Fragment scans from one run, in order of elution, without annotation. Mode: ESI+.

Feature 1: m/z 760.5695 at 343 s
184.072: 999
185.074: 43
758.561: 41
647.560: 32
758.596: 27
186.078: 22
597.367: 20

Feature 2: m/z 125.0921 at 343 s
125.089: 999
83.058: 652
116.971: 208

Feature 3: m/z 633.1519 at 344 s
633.153: 999
371.099: 86
343.020: 68
357.074: 63
374.100: 61
574.476: 47
356.071: 42
372.100: 41
373.093: 35
630.753: 33

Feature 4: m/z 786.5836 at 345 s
184.073: 999
185.076: 69

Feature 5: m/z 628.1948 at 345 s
355.069: 999
371.100: 819
223.062: 441
372.102: 433
445.114: 238
429.094: 226
299.065: 224
356.072: 182
357.063: 166
373.093: 155

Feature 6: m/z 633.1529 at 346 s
633.144: 999
355.069: 172
357.072: 159
630.231: 109
356.067: 107
329.245: 93
333.108: 91
282.050: 84
304.255: 80
225.056: 77

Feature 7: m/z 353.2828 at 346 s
331.305: 999
313.293: 597
139.082: 256
111.114: 238
332.313: 231
75.025: 213
351.228: 213
281.217: 207
147.084: 183
215.184: 177

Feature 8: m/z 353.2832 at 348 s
353.278: 999
331.304: 150
77.003: 95
295.279: 84
131.087: 71
171.999: 51
117.071: 43
233.155: 42
332.308: 39
188.013: 38

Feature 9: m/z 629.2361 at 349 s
331.101: 999
629.238: 442
343.099: 277
344.098: 149
627.531: 109
355.066: 105
445.121: 92
441.223: 90
395.180: 88
150.084: 82

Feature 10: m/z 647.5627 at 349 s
647.556: 999
645.597: 233
645.322: 115
645.478: 113
80.947: 100
355.070: 92
644.509: 92
391.206: 87
547.476: 82
629.044: 77

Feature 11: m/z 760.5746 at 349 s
184.072: 999
760.585: 450
185.075: 59
338.276: 58
758.587: 42
177.159: 22
264.251: 21
757.382: 20

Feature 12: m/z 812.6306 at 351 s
184.072: 999
809.593: 102
808.581: 86
810.596: 62
185.073: 52
750.507: 39
626.515: 21

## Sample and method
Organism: Homo sapiens
Instrument: maXis
Study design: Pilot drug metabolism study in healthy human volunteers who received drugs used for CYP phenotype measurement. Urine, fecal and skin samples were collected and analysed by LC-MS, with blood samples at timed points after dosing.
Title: DrugMetabolism
Keywords: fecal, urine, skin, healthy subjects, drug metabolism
